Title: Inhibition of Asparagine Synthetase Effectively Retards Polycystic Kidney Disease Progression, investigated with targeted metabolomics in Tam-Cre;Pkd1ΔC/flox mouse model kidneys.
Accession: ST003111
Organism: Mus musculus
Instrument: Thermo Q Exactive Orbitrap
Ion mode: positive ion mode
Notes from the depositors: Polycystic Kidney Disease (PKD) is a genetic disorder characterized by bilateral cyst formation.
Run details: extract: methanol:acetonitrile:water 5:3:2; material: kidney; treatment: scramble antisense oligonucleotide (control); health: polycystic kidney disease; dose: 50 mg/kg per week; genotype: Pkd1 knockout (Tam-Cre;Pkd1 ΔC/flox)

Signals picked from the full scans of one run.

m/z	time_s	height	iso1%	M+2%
311.070	111	3.0e5	-	-
557.754	111	2.6e5	-	-
505.974	111	2.6e5	-	-
312.004	111	2.3e5	-	-
539.329	111	2.2e5	-	-
822.561	111	2.1e5	-	-
476.624	111	2.0e5	75	-
550.001	111	2.0e5	-	-
123.117	111	1.9e5	-	-
514.729	111	1.9e5	-	-
169.122	111	1.8e5	-	-
222.113	111	1.8e5	-	-
461.948	111	1.8e5	-	-
523.001	111	1.7e5	78	-
487.975	111	1.7e5	-	-
878.551	111	1.7e5	65	-
337.126	111	1.6e5	-	-
366.176	111	1.5e5	-	-
535.660	111	1.5e5	-	-
508.326	111	1.5e5	-	-
259.151	111	1.4e5	-	-
180.990	111	1.4e5	-	-
822.435	111	1.3e5	75	-
512.730	111	1.3e5	-	-
558.736	111	1.3e5	-	-
308.091	111	1.3e5	-	-
524.653	111	1.3e5	80	-
516.727	111	1.3e5	-	-
583.356	111	1.3e5	-	-
298.147	111	1.2e5	-	-
560.734	111	1.2e5	-	-
452.948	111	1.2e5	-	-
567.362	111	1.2e5	-	-
493.650	111	1.2e5	-	-
495.302	111	1.1e5	-	-
497.309	111	1.1e5	-	-
262.018	111	9.7e4	-	-
185.081	111	9.2e4	-	-
551.759	111	8.9e4	-	-
350.903	111	7.2e4	-	-
149.117	111	7.1e4	-	-
213.112	111	6.3e4	-	-
365.193	111	4.1e5	-	-
226.144	111	3.5e5	-	-
436.160	111	3.0e5	-	-
286.201	111	2.8e5	-	-
520.650	111	2.4e5	-	-
227.128	111	2.3e5	-	-
552.352	111	2.1e5	-	-
208.133	111	2.0e5	-	-
376.215	111	1.9e5	-	-
441.116	111	1.9e5	-	-
290.160	111	1.6e5	-	-
211.169	111	1.5e5	-	-
546.676	111	1.5e5	-	-
568.679	111	1.4e5	-	-
564.676	111	1.4e5	-	-
224.128	111	1.4e5	-	-
940.067	111	1.3e5	-	-
247.111	111	1.3e5	-	-
296.129	111	1.3e5	-	-
939.924	111	1.3e5	-	-
541.335	111	1.2e5	-	-
538.011	111	1.2e5	-	-
187.096	111	9.8e4	-	-
239.164	111	8.2e4	-	-
194.081	111	1.5e6	11	-
216.123	111	1.0e6	11	-
285.131	111	3.5e5	-	-
245.138	111	3.4e5	-	-
362.254	111	2.7e5	-	-
238.105	111	2.5e5	-	-
290.178	111	2.2e5	-	-
257.168	111	1.9e5	-	-
330.227	111	1.8e5	-	-
345.227	111	1.8e5	-	-
244.096	111	1.5e5	-	-
198.112	111	1.2e5	-	-
295.115	111	8.5e4	-	-
132.011	111	7.7e4	-	-
822.811	111	7.4e4	-	-
233.092	111	5.6e5	-	-
287.233	111	2.0e5	-	-
270.042	111	1.0e5	-	-
255.120	111	7.9e4	-	-
349.989	111	6.4e4	-	-
114.055	111	6.0e4	-	-
90.008	112	1.6e5	-	-
337.105	112	1.4e5	-	-
316.175	112	1.2e5	-	-
165.076	112	9.0e5	-	-
332.243	112	7.7e5	-	-
315.144	112	4.4e5	-	-
135.081	112	3.8e5	-	-
99.014	112	3.2e5	-	-
619.273	112	2.6e5	-	-
166.106	112	2.4e5	-	-
197.551	112	1.5e5	-	-
129.055	112	1.4e5	-	-
297.133	112	1.2e5	-	-
184.133	112	1.1e5	-	-
147.065	112	9.4e4	-	-
202.144	112	7.7e4	-	-
197.117	112	7.2e4	-	-
87.004	112	6.6e4	-	-
404.236	112	7.4e5	-	-
329.159	112	4.4e5	-	-
288.633	112	1.6e5	-	-
77.999	112	1.4e5	-	-
287.129	112	7.4e4	-	-
231.141	113	8.5e5	-	-
287.633	113	4.0e5	29	-
97.515	113	3.6e5	-	-
300.217	113	2.5e5	-	-
221.686	113	2.2e5	-	-
441.246	113	1.7e5	-	-
209.154	113	1.6e5	-	-
486.227	113	1.5e5	-	-
458.172	113	1.3e5	-	-
68.993	113	1.2e5	-	-
244.154	113	8.9e4	-	-
171.101	113	8.9e4	-	-
91.006	113	8.1e4	-	-
289.631	113	7.9e4	-	-
330.179	113	7.8e4	-	-
211.144	113	7.4e4	-	-
383.204	113	5.9e4	-	-
230.139	113	8.6e5	-	-
200.143	113	2.3e5	-	-
252.121	113	2.2e5	-	-
238.144	113	1.7e5	-	-
245.092	113	1.5e5	-	-
315.137	113	1.5e5	-	-
170.060	113	1.4e5	-	-
290.142	113	1.4e5	-	-
242.139	113	1.0e5	-	-
272.168	113	8.1e4	-	-
312.217	113	7.8e4	-	-
129.091	113	7.4e4	-	-
155.992	113	6.7e4	-	-
224.128	113	6.5e4	-	-
304.385	113	6.0e4	-	-
174.112	113	1.3e6	10	-
200.128	113	5.4e5	-	-
131.974	113	2.4e5	-	-
542.322	113	2.1e5	39	-
240.121	113	2.0e5	-	-
384.274	113	1.8e5	-	-
596.356	113	8.4e4	-	-
287.146	113	8.2e4	-	-
316.194	113	8.2e4	-	-
209.117	113	7.8e4	-	-
273.167	113	8.9e5	10	-
425.215	113	6.8e5	23	-
251.185	113	6.0e5	-	-
571.348	113	2.3e5	-	-
546.355	113	2.2e5	33	-
414.337	113	1.6e5	-	-
333.650	113	1.4e5	-	-
593.330	113	1.4e5	-	-
247.108	113	1.2e5	-	-
181.086	113	9.8e4	-	-
317.193	113	9.6e4	-	-
255.207	113	9.4e4	-	-
330.163	113	8.8e4	-	-
373.274	114	7.2e5	27	-
391.284	114	2.4e5	-	-
355.263	114	2.4e5	-	-
270.170	114	1.9e5	-	-
286.058	114	1.1e5	-	-
111.969	114	8.2e4	-	-
137.133	114	9.7e5	9	-
314.233	114	6.0e5	24	-
188.201	114	4.7e5	-	-
284.058	114	2.1e5	-	-
195.993	114	1.9e5	-	-
88.509	114	1.8e5	-	-
81.070	114	1.7e5	-	-
316.145	114	1.3e5	-	-
258.116	114	1.2e5	-	-
152.995	114	1.2e5	-	-
157.989	114	1.0e5	-	-
377.210	114	1.0e5	-	-
262.147	114	8.5e4	-	-
271.151	114	8.4e4	-	-
137.988	114	7.6e4	-	-
133.975	114	7.3e4	-	-
215.128	114	7.3e4	-	-
227.983	114	6.7e4	-	-
135.117	114	6.5e4	-	-
113.964	114	1.3e6	-	-
131.049	114	1.3e6	8	-
358.259	114	5.2e5	24	-
186.112	114	3.0e5	-	-
222.693	114	2.7e5	-	-
302.233	114	2.5e5	-	-
243.088	114	2.3e5	-	-
480.278	114	2.3e5	42	-
237.149	114	1.7e5	-	-
488.243	114	1.5e5	-	-
